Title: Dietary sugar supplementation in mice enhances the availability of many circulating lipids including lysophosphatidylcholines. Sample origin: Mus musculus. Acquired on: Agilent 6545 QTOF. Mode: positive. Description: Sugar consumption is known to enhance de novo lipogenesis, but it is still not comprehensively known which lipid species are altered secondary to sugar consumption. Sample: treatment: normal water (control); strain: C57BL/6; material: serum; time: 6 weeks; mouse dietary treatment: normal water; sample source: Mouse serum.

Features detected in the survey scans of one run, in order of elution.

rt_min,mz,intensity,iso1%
9.48,554.3,5.2e2,-
9.48,211.2,5.1e2,-
9.49,193.2,5.8e2,-
9.50,424.3,7.4e2,-
9.50,540.3,7.0e2,-
9.50,453.2,5.5e2,-
9.52,660.8,4.1e2,-
9.54,792.8,7.4e2,-
9.56,681.5,2.7e2,-
9.56,1012.7,3.2e2,-
9.56,716.4,2.8e2,-
9.57,738.5,3.6e2,-
9.57,726.8,3.2e2,-
9.58,724.4,5.8e2,-
9.58,440.4,2.6e2,-
9.60,792.8,8.2e2,-
9.60,484.4,2.8e2,-
9.61,283.3,1.7e3,-
9.62,748.8,5.6e2,-
9.66,792.8,6.1e2,-
9.66,456.8,3.6e2,-
9.66,1144.7,2.6e2,-
9.67,848.5,3.8e2,-
9.69,632.8,3.4e2,-
9.70,660.5,3.6e2,-
9.71,448.4,3.0e2,-
9.71,637.5,2.5e2,-
9.75,214.9,3.1e2,-
9.77,788.6,3.0e2,-
9.78,540.3,5.1e2,-
9.79,610.8,3.2e2,-
9.79,892.5,2.9e2,-
9.80,659.3,7.3e2,-
9.80,654.3,1.6e3,28
9.80,792.8,6.6e2,-
9.80,655.3,6.1e2,-
9.80,748.8,4.7e2,-
9.80,641.5,4.3e2,-
9.80,924.8,4.0e2,-
9.80,704.5,3.4e2,-
9.81,724.4,1.6e3,34
9.81,637.3,4.4e2,-
9.82,738.4,9.5e2,61
9.82,848.5,3.6e2,-
9.83,528.4,3.4e2,-
9.85,744.6,3.8e2,-
9.88,283.3,1.6e3,-
9.88,704.5,3.9e2,-
9.89,748.7,5.5e2,-
9.89,726.8,3.0e2,-
9.90,660.5,4.2e2,-
9.90,214.9,3.3e2,-
9.90,672.4,3.0e2,-
9.92,748.8,5.8e2,-
9.92,236.9,3.4e2,-
9.93,456.8,3.1e2,-
9.94,703.5,3.7e2,-
9.95,265.3,2.7e2,-
9.95,1166.7,2.5e2,-
9.95,563.6,3.0e2,-
9.96,572.4,3.2e2,-
9.98,760.5,4.8e2,-
9.99,412.9,3.9e2,-
9.99,298.3,3.2e2,-
10.00,682.0,3.8e2,-
10.00,924.8,3.0e2,-
10.00,484.4,2.8e2,-
10.00,748.8,6.4e2,-
10.00,704.0,3.1e2,-
10.02,792.8,7.2e2,-
10.03,908.6,2.8e2,-
10.03,700.6,2.7e2,-
10.06,638.0,4.1e2,-
10.06,858.7,3.0e2,-
10.11,616.0,3.7e2,-
10.11,672.4,3.0e2,-
10.13,660.0,3.2e2,-
10.14,456.8,3.9e2,-
10.14,484.4,3.5e2,-
10.14,703.5,3.4e2,-
10.15,563.6,5.9e2,-
10.16,430.4,9.1e2,38
10.16,792.8,6.9e2,-
10.16,431.3,6.4e2,-
10.16,892.5,3.9e2,-
10.19,409.3,4.8e2,-
10.19,472.4,4.7e2,-
10.19,228.2,4.3e2,-
10.19,458.4,8.2e2,-
10.19,748.8,6.1e2,-
10.20,594.8,1.5e3,-
10.20,302.2,4.9e2,-
10.20,326.3,3.9e2,-
10.20,1034.7,3.5e2,-
10.21,418.9,1.8e3,-
10.21,616.8,1.1e3,-
10.21,408.3,1.0e3,-
10.21,1144.7,4.8e2,-
10.21,278.2,4.6e2,-
10.21,571.4,4.5e2,-
10.21,726.8,3.7e2,-
10.21,858.7,3.0e2,-
10.21,654.8,2.9e2,-
10.22,280.3,1.7e3,26
10.22,748.8,8.6e2,-
10.22,792.8,8.4e2,-
10.22,814.8,6.9e2,-
10.22,451.3,5.3e2,-
10.22,265.3,4.6e2,-
10.22,412.9,4.6e2,-
10.22,610.8,4.4e2,-
10.22,936.6,3.0e2,-
10.23,305.3,6.9e2,-
10.23,224.9,3.6e2,-
10.23,1122.7,3.4e2,-
10.24,257.3,5.9e2,-
10.24,924.8,4.1e2,-
10.24,1012.7,4.1e2,-
10.24,434.8,5.4e2,-
10.24,632.8,3.9e2,-
10.25,236.9,4.4e2,-
10.25,404.4,3.8e2,-
10.25,1166.7,3.3e2,-
10.26,306.3,1.2e3,-
10.26,214.9,4.8e2,-
10.26,1188.7,3.1e2,-
10.26,390.9,2.7e2,-
10.28,301.2,6.7e2,-
10.28,565.6,5.6e2,-
10.29,660.0,3.5e2,-
10.30,682.0,3.8e2,-
10.31,484.4,3.5e2,-
10.32,747.5,5.3e2,-
10.34,414.4,3.7e2,-
10.36,725.5,6.4e2,-
10.39,593.9,3.3e2,-
10.41,726.0,4.8e2,-
10.42,836.8,4.6e2,-
10.43,458.4,1.2e3,27
10.43,473.4,3.8e2,-
10.44,792.8,6.2e2,-
10.44,549.9,3.1e2,-
10.45,704.0,8.9e2,-
10.46,703.5,8.6e2,64
10.47,440.4,3.2e2,-
10.49,716.4,3.1e2,-
10.50,748.7,4.9e2,-
10.51,527.4,3.9e2,-
10.52,632.8,2.6e2,-
10.54,682.7,4.2e2,-
10.54,672.4,2.5e2,-
10.56,593.9,3.2e2,-
10.57,681.5,1.2e3,-
10.58,792.8,7.9e2,-
10.58,682.0,6.8e2,-
10.58,908.6,2.6e2,-
10.58,619.6,1.6e3,47
10.58,591.6,1.1e3,-
10.59,293.3,4.5e2,-
10.60,354.3,2.8e2,-
10.61,312.3,5.5e2,-
10.61,592.6,4.6e2,-
10.61,1012.7,2.9e2,-
10.61,892.5,2.9e2,-
10.62,659.5,1.2e3,46
10.62,224.9,2.8e2,-
10.63,283.3,1.6e3,-
10.63,332.3,8.9e2,-
10.63,660.0,9.1e2,-
10.63,792.8,5.8e2,-
10.63,304.3,3.9e2,-
10.63,563.6,3.1e2,-
10.64,430.4,4.0e2,-
10.65,848.5,3.9e2,-
10.65,571.9,3.8e2,-
10.65,804.5,3.6e2,-
10.65,858.7,3.2e2,-
10.68,383.4,8.7e2,-
10.68,593.9,3.5e2,-
10.68,678.5,2.9e2,-
10.68,760.5,4.6e2,-
10.69,423.3,8.8e2,-
10.69,505.4,3.8e2,-
10.71,682.8,3.0e2,-
10.72,637.5,1.2e3,36
10.72,458.4,4.5e2,-
10.73,638.0,7.6e2,-
10.73,748.8,4.1e2,-
10.74,434.8,4.2e2,-
10.78,224.9,2.9e2,-
10.79,615.5,1.3e3,47
10.80,616.0,9.2e2,-
10.85,638.8,7.9e2,-
10.87,748.8,4.4e2,-
10.87,836.8,4.2e2,-
10.87,632.8,2.8e2,-
10.88,1012.7,3.1e2,-
10.89,716.4,3.4e2,-
10.90,848.5,3.5e2,-
10.91,593.9,7.9e2,-
10.92,593.4,1.4e3,25
10.92,748.8,3.7e2,-
10.93,549.9,3.1e2,-
10.95,704.5,4.2e2,-
10.97,748.8,4.4e2,-
10.97,224.9,3.6e2,-
10.97,591.6,3.1e2,-
10.97,880.7,2.9e2,-
10.97,571.9,8.6e2,-
10.97,820.5,2.6e2,-
10.99,484.4,3.9e2,-
11.00,571.4,1.3e3,41
11.02,908.6,3.0e2,-
11.03,748.8,5.0e2,-
11.03,682.8,3.9e2,-
11.04,672.4,2.9e2,-
11.06,505.4,3.9e2,-
11.07,704.5,3.0e2,-
11.07,336.3,1.8e3,28
11.07,412.5,3.1e2,-
11.09,804.5,4.2e2,-
11.09,1080.8,3.4e2,-
11.11,484.4,3.9e2,-
11.11,716.4,3.6e2,-
11.11,549.4,1.2e3,-
11.12,549.9,7.6e2,-
11.12,434.8,3.7e2,-
11.13,748.8,4.0e2,-
11.15,236.9,3.6e2,-
11.16,858.7,3.8e2,-
11.17,860.7,3.3e2,-
11.18,628.2,7.7e2,54
11.18,792.8,6.6e2,-
11.20,527.9,5.8e2,-
11.21,571.9,4.0e2,-
11.21,412.9,4.0e2,-
11.21,1012.7,3.3e2,-
11.21,527.4,1.2e3,48
11.22,362.3,5.0e2,-
11.22,582.5,4.6e2,-
11.22,1036.8,4.0e2,-
11.22,456.8,3.7e2,-
11.22,704.5,3.4e2,-
11.23,946.8,3.9e2,-
11.24,723.6,5.4e2,-
11.24,682.8,4.1e2,-
11.26,748.8,4.3e2,-
11.26,440.5,2.4e2,-
11.26,484.4,3.7e2,-
11.29,660.5,3.6e2,-
11.29,892.5,3.3e2,-
11.31,440.5,3.6e2,-
11.32,336.3,9.9e2,-
11.32,505.4,7.7e2,-
11.32,748.8,3.8e2,-
11.33,992.7,6.0e2,61
11.33,1012.7,2.8e2,-
11.34,505.9,4.7e2,-
11.34,760.5,3.7e2,-
11.35,340.4,7.7e2,-
11.35,440.5,5.4e2,-
11.36,792.8,5.3e2,-
11.37,571.9,3.4e2,-
11.41,616.0,4.2e2,-
11.43,440.5,6.4e2,-
11.43,660.5,3.7e2,-
11.44,528.4,4.0e2,-
11.45,948.7,5.8e2,65
11.45,716.4,3.5e2,-
11.45,483.4,5.7e2,-
11.45,527.9,3.3e2,-
11.46,681.5,4.0e2,-
11.47,748.8,3.9e2,-
11.47,549.9,3.7e2,-
11.47,858.7,2.7e2,-
11.48,286.9,2.5e2,-
11.49,571.9,3.3e2,-
11.49,1012.7,2.7e2,-
11.50,283.3,1.3e3,-
11.50,654.8,2.6e2,-
11.51,440.5,6.7e2,-
11.51,236.9,2.8e2,-
11.52,659.5,3.7e2,-
11.53,224.9,4.1e2,-
11.54,540.5,5.2e2,-
11.54,456.4,3.1e2,-
11.54,441.5,3.1e2,-
11.55,760.5,4.3e2,-
11.55,990.7,2.9e2,-
11.55,526.4,1.1e3,44
11.55,904.7,6.5e2,56
11.57,461.4,3.5e2,-
11.57,892.5,2.6e2,-
11.59,458.4,1.7e3,-
11.59,276.3,3.9e2,-
11.59,704.5,3.0e2,-
11.60,413.3,1.8e3,27
11.60,755.6,5.8e2,-
11.60,440.5,4.5e2,-
11.60,738.5,3.3e2,-
11.60,429.2,5.1e2,-
11.60,572.4,4.5e2,-
11.61,478.4,1.7e3,43
11.61,391.3,1.2e3,30
11.61,459.4,6.1e2,-
11.61,492.4,6.1e2,-
11.61,498.3,3.2e2,-
11.63,571.9,3.1e2,-
11.64,440.5,4.6e2,-
11.64,484.4,3.7e2,-
11.65,858.7,3.4e2,-
11.66,748.7,3.1e2,-
11.68,440.5,4.1e2,-
11.68,861.7,3.8e2,-
11.70,990.7,2.7e2,-
11.70,860.7,7.6e2,-
11.73,324.3,6.6e2,-
11.73,440.5,3.2e2,-
11.74,224.9,3.6e2,-
11.74,792.8,6.0e2,-
11.75,456.8,3.6e2,-
11.78,236.9,3.7e2,-
11.79,880.7,3.8e2,-
11.81,728.6,3.1e2,-
11.82,748.7,3.2e2,-
11.83,816.6,8.3e2,58
11.84,472.4,8.5e2,45
11.84,409.3,7.0e2,-
11.84,536.4,1.8e3,47
11.84,388.3,5.8e2,-
11.84,748.7,3.0e2,-
11.86,315.2,7.1e2,-
11.86,259.2,6.7e2,-
11.89,637.5,3.6e2,-
11.89,716.4,3.3e2,-
11.89,968.8,3.1e2,-
11.89,236.9,2.9e2,-
11.89,336.3,9.1e2,-
11.90,660.5,3.0e2,-
11.90,1012.7,2.9e2,-
11.92,660.8,5.8e2,-
11.92,748.8,3.8e2,-
11.93,593.4,3.7e2,-
11.94,412.9,3.9e2,-
11.94,892.5,2.9e2,-
11.97,615.5,3.9e2,-
11.98,772.6,7.6e2,47
11.99,716.4,2.5e2,-
11.99,660.5,3.6e2,-
12.00,659.5,2.9e2,-
12.01,880.7,2.9e2,-
12.03,723.6,9.2e2,40
12.06,413.3,3.5e2,-
12.08,682.8,4.2e2,-
12.08,615.5,2.8e2,-
12.09,582.4,3.9e2,-
12.10,632.8,3.1e2,-
12.11,728.6,6.0e2,-
12.11,474.4,5.8e2,-
12.11,528.4,3.4e2,-
12.13,634.4,2.7e2,-
12.14,593.4,3.1e2,-
12.14,892.5,2.9e2,-
12.15,458.4,6.9e2,-
12.17,459.4,4.1e2,-
12.17,325.3,3.2e2,-
12.18,1094.6,5.6e2,-
12.18,484.4,2.9e2,-
12.18,748.7,2.5e2,-
12.18,550.9,2.7e2,-
12.23,224.9,3.9e2,-
12.23,880.7,2.7e2,-
12.25,1094.9,8.3e2,-
12.25,456.8,3.9e2,-
12.25,672.4,3.2e2,-
12.25,571.4,2.9e2,-
12.28,1095.1,9.1e2,-
12.28,684.6,5.8e2,70
12.29,1094.7,7.6e2,-
12.30,473.2,8.0e2,-
12.30,804.5,3.7e2,-
12.30,236.9,3.1e2,-
12.30,772.6,3.0e2,-
12.34,679.4,8.9e2,-
12.34,1095.4,8.0e2,-
12.34,892.5,2.8e2,-
12.35,726.4,3.2e2,-
12.36,681.3,3.3e2,-
12.37,1241.6,4.3e2,82
12.38,1258.6,8.9e2,63
12.38,902.6,5.9e2,61
12.38,750.5,6.8e2,54
12.38,624.3,5.6e2,-
12.38,1279.6,4.7e2,71
12.39,565.3,5.5e2,-
12.39,848.5,3.7e2,-
12.40,680.4,7.1e2,-
12.40,841.2,3.5e2,-
12.42,748.8,3.3e2,-
12.42,728.6,4.6e2,-
